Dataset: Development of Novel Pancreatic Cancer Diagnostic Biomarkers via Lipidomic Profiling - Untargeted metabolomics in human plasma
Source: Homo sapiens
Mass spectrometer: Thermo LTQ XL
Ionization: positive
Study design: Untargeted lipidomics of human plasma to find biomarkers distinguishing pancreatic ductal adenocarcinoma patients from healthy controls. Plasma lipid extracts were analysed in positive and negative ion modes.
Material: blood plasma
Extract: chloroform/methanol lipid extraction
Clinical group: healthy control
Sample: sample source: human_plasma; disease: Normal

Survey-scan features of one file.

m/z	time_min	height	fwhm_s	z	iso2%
62.068	0.14	4.7e5	36	-	-
152.946	0.14	3.6e5	10	-	-
195.035	0.23	3.6e5	5	-	-
171.098	0.45	3.1e5	6	-	-
121.121	0.49	3.1e7	17	-	-
152.946	0.49	3.2e5	4	-	-
177.006	0.51	3.3e5	4	-	-
191.022	0.59	3.8e5	50	-	-
121.121	0.66	3.0e7	2	-	-
171.098	0.76	3.4e5	15	-	-
177.006	0.76	3.1e5	5	-	-
121.121	0.77	3.6e7	9	-	-
152.946	0.94	2.8e5	2	-	-
195.035	0.99	4.5e5	47	-	-
121.121	1.05	4.6e7	16	-	-
103.111	1.05	2.2e7	50	-	-
138.906	1.08	1.4e6	3	-	-
140.903	1.09	8.9e5	2	-	-
162.111	1.09	1.6e6	2	-	-
114.066	1.10	2.3e6	14	-	-
80.947	1.10	1.7e6	6	-	-
96.921	1.10	1.1e6	3	-	-
203.052	1.11	5.4e6	11	-	-
116.070	1.11	1.6e6	12	-	-
152.021	1.15	1.7e6	11	-	-
281.171	1.16	2.4e6	19	-	-
136.047	1.16	1.8e6	10	-	-
140.067	1.17	1.6e6	7	-	-
217.103	1.17	1.0e6	2	-	-
219.025	1.19	2.1e6	12	-	-
90.976	1.20	3.9e6	11	-	-
158.963	1.20	3.1e6	11	-	-
226.950	1.20	2.5e6	9	-	-
83.021	1.20	1.4e6	4	-	-
242.924	1.22	1.4e6	7	-	-
106.950	1.23	1.4e6	10	-	-
115.036	1.23	1.2e6	12	-	-
83.046	1.24	8.2e6	13	-	-
118.086	1.24	3.1e6	15	-	-
135.002	1.25	1.5e6	10	-	-
157.083	1.27	2.0e6	18	-	-
132.101	1.31	7.3e6	16	-	-
166.085	1.31	2.5e6	15	-	-
245.135	1.34	2.0e6	3	-	-
273.166	1.38	9.4e5	2	-	-
205.074	1.40	1.8e6	69	-	-
145.016	1.43	1.5e6	21	-	-
229.140	1.48	4.2e6	5	-	-
207.158	1.48	3.4e6	4	-	-
224.185	1.48	1.2e6	3	-	-
391.228	1.50	1.7e6	4	-	-
359.202	1.51	2.0e6	5	-	-
281.171	1.57	6.7e5	10	-	-
373.218	1.63	8.5e5	3	-	-
405.244	1.64	1.2e6	4	-	-
398.239	1.71	8.4e6	22	1	-
121.122	1.72	4.2e7	37	-	-
376.257	1.72	2.9e7	9	1	-
393.284	1.72	2.1e7	10	1	-
61.064	1.72	1.2e7	101	-	-
79.075	1.72	4.4e6	107	-	-
419.260	1.83	6.6e5	4	-	-
287.146	1.92	5.1e5	5	-	-
286.143	1.97	3.1e6	8	-	-
121.122	1.98	4.2e7	4	-	-
135.101	2.06	1.4e6	146	-	-
189.096	2.06	4.4e5	4	-	-
316.247	2.09	5.8e5	8	-	-
392.252	2.15	7.0e5	8	-	-
409.279	2.15	4.7e5	5	-	-
231.158	2.20	3.3e5	2	-	-
121.122	2.22	4.4e7	23	1	-
103.111	2.22	2.0e7	147	1	-
199.168	2.22	6.7e5	46	-	-
239.160	2.23	4.6e5	2	-	-
157.083	2.27	7.0e5	59	-	-
195.035	2.31	4.6e5	38	-	-
189.096	2.32	3.8e5	7	-	-
249.181	2.40	5.9e5	10	-	-
191.179	2.41	4.5e5	8	-	-
244.226	2.43	6.4e5	10	-	-
219.194	2.52	8.6e5	7	-	-
245.173	2.52	4.4e5	4	-	-
236.221	2.53	5.0e5	2	-	-
241.176	2.54	5.7e5	5	-	-
149.116	2.54	5.1e5	46	-	-
121.121	2.59	3.7e7	5	-	-
274.273	2.71	7.3e5	9	-	-
121.122	2.83	3.7e7	24	-	-
313.142	2.85	1.3e6	5	-	-
259.189	2.88	2.1e7	7	1	-
281.171	2.88	7.0e6	7	1	-
276.216	2.88	2.0e6	6	-	-
288.288	2.89	3.7e6	11	-	-
185.116	2.89	1.5e6	7	-	-
149.023	2.93	1.2e6	7	-	-
279.158	2.94	6.7e6	6	1	-
301.140	2.94	3.0e6	7	-	-
205.084	2.94	2.0e6	8	-	-
205.074	2.96	7.9e5	15	-	-
157.083	2.96	5.6e5	14	-	-
200.200	3.03	6.8e5	4	-	-
393.310	3.06	3.2e7	6	1	3
415.291	3.06	2.3e6	6	1	-
288.288	3.16	2.5e6	9	-	-
290.283	3.22	4.6e6	8	1	-
273.205	3.22	9.3e5	3	-	-
199.168	3.27	1.4e7	6	1	-
287.220	3.27	1.2e7	6	1	-
304.247	3.27	8.6e6	6	1	-
309.202	3.27	8.1e6	6	1	-
111.116	3.27	2.8e6	6	-	-
269.207	3.32	1.2e6	4	-	-
264.252	3.32	1.1e6	4	-	-
247.225	3.32	2.0e6	5	-	-
145.016	3.36	4.3e5	14	-	-
329.257	3.38	9.8e5	5	-	-
157.083	3.40	5.7e5	22	-	-
62.068	3.40	3.3e5	4	-	-
279.158	3.40	3.3e5	3	-	-
185.116	3.44	3.8e5	7	-	-
468.306	3.47	1.4e6	4	-	-
490.288	3.47	3.9e5	2	-	-
149.116	3.48	4.6e5	27	-	-
542.322	3.48	4.5e5	3	-	-
285.241	3.52	5.3e5	5	-	-
304.247	3.52	4.4e5	4	-	-
518.322	3.52	3.8e5	2	-	-
309.202	3.53	4.6e5	4	-	-
316.319	3.58	7.0e5	17	-	-
185.116	3.61	3.4e5	7	-	-
494.322	3.61	3.0e6	5	1	-
299.257	3.61	7.4e5	8	-	-
516.304	3.61	7.0e5	4	-	-
195.035	3.61	4.8e5	42	-	-
228.231	3.67	1.5e6	4	-	-
568.337	3.70	1.5e6	4	-	-
482.321	3.73	6.3e5	3	-	-
275.257	3.73	4.9e5	4	-	-
544.337	3.74	1.8e6	5	1	-
520.337	3.77	1.2e7	5	1	4
200.200	3.78	1.3e6	5	-	-
542.319	3.78	1.1e6	6	-	-
301.236	3.79	4.6e5	3	-	-
478.290	3.81	5.8e5	3	-	-
344.256	3.89	6.9e5	3	-	-
316.319	3.89	1.2e6	7	-	-
315.251	3.89	6.4e5	2	-	-
281.171	3.89	4.6e5	7	-	-
275.257	3.90	5.1e5	2	-	-
518.319	3.92	1.6e6	13	-	-
546.353	3.92	4.4e5	3	-	-
519.322	3.96	4.4e5	11	-	-
496.337	3.97	3.2e7	7	1	4
313.272	4.03	3.1e5	2	-	-
242.246	4.06	8.4e5	4	-	-
522.353	4.07	1.1e7	5	1	4
289.272	4.07	5.0e5	2	-	-
544.335	4.09	1.2e6	6	-	-
372.309	4.11	1.6e6	4	-	-
377.264	4.12	8.4e5	3	-	-
214.252	4.12	7.6e5	8	-	-
480.343	4.15	2.3e6	4	-	-
256.262	4.18	1.0e7	4	1	-
278.244	4.18	1.3e6	3	-	-
365.301	4.18	9.7e5	8	-	-
281.171	4.18	5.4e5	8	-	-
510.353	4.21	1.9e6	4	-	-
343.319	4.21	1.5e6	14	-	-
325.309	4.22	2.5e6	16	-	-
482.358	4.24	3.1e6	4	-	-
304.260	4.26	1.1e6	2	-	-
282.278	4.27	7.8e6	4	1	-
269.225	4.27	1.3e6	4	-	-
228.231	4.28	1.9e7	5	1	-
303.288	4.31	2.9e6	3	-	-
346.273	4.31	4.1e6	4	-	-
508.374	4.31	1.7e6	4	-	-
353.265	4.31	1.7e6	16	-	-
331.283	4.32	1.6e6	6	-	-
348.309	4.32	1.5e6	6	-	-
230.247	4.35	2.1e6	7	-	-
283.273	4.35	5.1e6	3	1	-
135.101	4.35	8.2e5	17	-	-
374.324	4.37	9.1e5	2	-	-
546.350	4.39	6.4e6	3	1	-
524.368	4.42	1.5e7	6	1	5
199.168	4.42	4.1e5	5	-	-
260.192	4.47	4.1e5	6	-	-
318.314	4.48	1.1e6	7	-	-
343.282	4.48	6.0e5	2	-	-
325.309	4.48	4.4e5	2	-	-
195.035	4.50	3.5e5	8	-	-
316.319	4.51	1.4e6	9	-	-
300.288	4.51	8.7e5	2	-	-
242.247	4.52	8.2e6	3	1	-
292.260	4.53	5.2e5	2	-	-
270.278	4.54	1.2e7	4	1	-
281.171	4.56	4.6e5	7	-	-
260.192	4.56	4.1e5	2	-	-
371.314	4.60	6.1e5	3	-	-
284.293	4.63	1.3e7	4	1	-
306.275	4.63	1.3e7	3	1	-
413.264	4.64	9.4e6	5	1	-
149.022	4.65	2.0e6	4	-	-
391.282	4.66	2.6e7	5	1	-
279.158	4.66	1.3e6	3	-	-
473.315	4.68	2.4e6	3	-	-
381.296	4.69	4.4e6	4	-	-
371.314	4.69	4.1e6	4	-	-
310.309	4.69	2.7e6	3	-	-
332.291	4.69	1.5e6	2	-	-
376.340	4.71	2.7e6	4	-	-
359.314	4.71	1.7e6	4	-	-
312.325	4.72	3.0e6	4	1	-
256.262	4.75	4.7e7	4	1	1
104.114	4.76	4.5e5	22	-	-
284.293	4.77	8.2e5	3	-	-
336.324	4.81	4.0e5	2	-	-
311.304	4.83	4.8e6	4	1	-
199.168	4.85	3.8e5	9	-	-
219.173	4.86	4.4e5	3	-	-
282.278	4.89	5.9e5	10	-	-
325.308	4.90	8.4e5	5	-	-
135.101	4.90	6.3e5	23	-	-
260.192	4.90	4.6e5	20	-	-
230.247	4.91	4.7e5	14	-	-
149.116	4.91	2.9e5	7	-	-
371.314	4.93	4.3e5	3	-	-
324.325	4.95	6.6e5	4	-	-
326.340	4.96	4.0e5	3	-	-
419.313	4.99	5.8e5	12	-	-
270.278	4.99	1.5e7	5	1	-
195.035	4.99	4.5e5	22	-	-
209.051	4.99	4.1e5	14	-	-
298.309	5.00	1.9e7	4	1	-
320.291	5.01	1.6e6	4	-	-
281.171	5.01	4.6e5	17	-	-
312.325	5.04	1.4e6	4	-	-
282.278	5.05	8.5e5	3	-	-
360.322	5.12	4.4e6	4	1	-
338.340	5.13	1.0e7	5	1	-
457.339	5.14	3.1e6	6	1	-
435.358	5.15	2.5e7	5	1	3
323.233	5.15	2.3e6	5	-	-
98.984	5.15	1.5e6	5	-	-
211.108	5.15	9.0e5	3	-	-
340.356	5.22	4.4e6	4	1	-
362.337	5.22	1.6e6	3	-	-
424.340	5.22	1.6e6	16	-	-
195.035	5.23	4.7e5	53	-	-
379.317	5.24	5.2e5	2	-	-
284.293	5.25	4.4e7	7	1	2
368.387	5.30	6.6e5	4	-	-
391.282	5.30	4.1e5	26	-	-
298.309	5.32	2.8e6	4	1	-
354.371	5.33	4.1e5	3	-	-
466.532	5.42	1.1e6	22	-	-
209.051	5.42	6.8e5	34	-	-
135.101	5.42	6.4e5	61	-	-
370.330	5.42	5.7e5	7	-	-
260.192	5.42	4.5e5	51	-	-
157.083	5.42	3.2e5	44	-	-
467.535	5.46	3.4e5	11	-	-
352.355	5.48	3.5e5	2	-	-
276.215	5.48	2.8e5	9	-	-
199.168	5.48	2.8e5	9	-	-
308.293	5.50	1.0e6	4	-	-
372.291	5.50	5.1e5	12	-	-
244.262	5.50	3.1e5	16	-	-
298.309	5.51	1.5e6	4	-	-
326.340	5.54	3.3e5	2	-	-
429.370	5.57	1.9e6	4	1	-
312.325	5.57	9.5e5	5	-	-
396.418	5.61	1.9e6	5	1	-
281.171	5.61	4.9e5	50	-	-
149.116	5.61	3.2e5	44	-	-
340.355	5.62	4.2e5	3	-	-
531.405	5.63	3.3e5	2	-	-
326.340	5.64	4.9e5	4	-	-
366.371	5.64	2.9e5	2	-	-
675.540	5.70	1.6e6	5	1	-
199.168	5.73	2.4e5	35	-	-
322.309	5.76	2.7e5	3	-	-
701.556	5.79	1.4e6	6	-	-
312.325	5.82	6.5e5	5	-	-
702.560	5.82	6.1e5	6	-	-
396.418	5.83	5.6e5	6	-	-
276.215	5.87	1.7e5	13	-	-
391.282	5.89	1.6e5	11	-	-
442.351	5.90	5.5e5	6	-	-
410.433	5.92	2.1e5	5	-	-
689.556	5.99	6.0e5	6	1	-
730.536	5.99	2.4e5	5	-	-
756.550	6.05	2.7e5	6	1	-
780.550	6.12	4.4e5	6	1	-
185.092	6.13	1.4e5	11	-	-
143.045	6.16	1.0e5	7	-	-
242.283	6.18	1.1e5	10	-	-
424.449	6.19	5.2e5	5	1	-
783.570	6.20	2.4e5	5	-	-
756.551	6.20	1.5e5	5	-	-
782.567	6.22	4.5e5	6	-	-
680.477	6.24	1.9e5	3	-	-
663.450	6.26	8.7e5	5	1	-
400.339	6.26	1.4e5	6	-	-
703.571	6.27	2.9e6	5	1	10
806.565	6.36	6.6e5	7	1	14
149.116	6.40	7.8e4	13	-	-
729.587	6.41	1.3e5	5	-	-
732.550	6.41	9.2e4	2	-	-
185.092	6.41	8.2e4	4	-	-
431.386	6.42	1.2e5	4	-	-
782.567	6.45	7.9e5	6	-	-
784.572	6.45	9.2e4	4	-	-
783.569	6.48	3.5e5	6	-	-
62.067	6.49	6.8e4	9	-	-
83.046	6.50	7.0e4	4	-	-
808.582	6.53	6.0e4	4	-	-
758.566	6.59	1.3e6	9	1	12
242.283	6.71	4.3e5	10	-	-
195.035	6.72	2.1e5	12	-	-
185.092	6.72	2.0e5	10	-	-
143.045	6.72	1.3e5	5	-	-
379.352	6.73	1.6e6	7	1	-
209.051	6.73	2.4e5	12	-	-
429.370	6.73	1.4e5	3	-	-
784.581	6.86	1.9e6	5	1	13
792.586	6.86	3.5e5	5	-	-
810.596	6.88	5.3e5	5	-	-
369.349	6.89	2.7e6	4	1	-
452.480	6.90	9.2e5	8	1	-
818.601	6.90	3.1e5	5	-	-
742.570	6.91	1.4e6	4	1	-
115.304	6.91	2.5e5	3	-	-
772.581	6.92	5.0e5	4	-	-
768.587	6.93	1.5e6	4	1	-
61.064	6.94	3.4e6	11	-	-
426.355	6.95	7.0e5	9	-	-
794.603	6.96	2.8e5	3	-	-
281.171	6.96	2.5e5	4	-	-
260.192	6.96	2.2e5	4	-	-
258.278	6.96	1.9e6	11	1	-
731.602	7.00	3.5e5	6	1	-
734.566	7.01	1.4e5	5	-	-
834.597	7.06	2.0e5	7	1	-
760.582	7.13	9.6e5	8	1	11
810.596	7.22	4.4e5	7	1	-
281.171	7.26	1.2e5	8	-	-
786.598	7.35	9.5e5	11	1	12
157.083	7.50	2.2e5	31	-	-
258.278	7.51	1.6e6	13	1	-
185.092	7.51	2.8e5	22	-	-
143.045	7.51	2.1e5	16	-	-
83.046	7.55	2.1e5	22	-	-
812.613	7.60	3.6e5	10	1	-
480.511	7.70	1.4e6	7	1	-
636.553	7.74	2.2e5	5	-	-
391.282	7.81	2.0e5	11	-	-
276.215	7.82	1.8e5	10	-	-
279.157	7.82	1.5e5	7	-	-
759.633	7.91	3.9e5	8	1	-
785.649	7.93	1.4e5	4	-	-
185.092	7.94	4.4e5	11	-	-
143.045	7.94	3.3e5	10	-	-
115.014	7.94	1.5e5	7	-	-
157.079	7.99	2.1e5	4	-	-
421.399	8.00	1.4e5	6	-	-
83.046	8.00	1.8e5	18	-	-
788.613	8.04	3.2e5	8	1	-
785.649	8.07	1.8e5	10	-	-
812.669	8.17	1.7e5	9	-	-
811.665	8.21	3.6e5	12	-	-
494.527	8.21	1.4e5	4	-	-
185.092	8.30	3.2e5	8	-	-
83.046	8.32	1.9e5	5	-	-
612.553	8.33	2.0e5	5	-	-
279.157	8.33	1.6e5	15	-	-
638.570	8.42	1.4e5	3	-	-
799.667	8.47	1.6e5	3	-	-
773.649	8.48	2.0e5	6	-	-
104.114	8.53	2.3e5	101	-	-
647.456	8.59	6.1e5	9	1	-
149.116	8.59	2.4e5	148	-	-
104.114	8.71	1.7e5	4	-	-
508.543	8.72	1.5e6	10	1	-
272.294	8.79	3.9e5	29	-	-
276.215	8.79	2.1e5	47	-	-
199.168	8.80	1.8e5	13	-	-
466.496	8.82	3.9e5	7	-	-
872.765	8.82	1.7e5	7	-	-
391.282	8.86	2.8e5	45	-	-
104.114	8.88	2.2e5	26	-	-
787.665	8.96	2.6e5	11	-	-
100.998	8.98	1.2e5	6	-	-
813.682	9.03	3.7e5	14	-	-
814.686	9.09	1.7e5	10	-	-
115.014	9.16	2.5e5	21	-	-
157.061	9.16	1.8e5	19	-	-
463.445	9.36	6.6e5	11	-	-
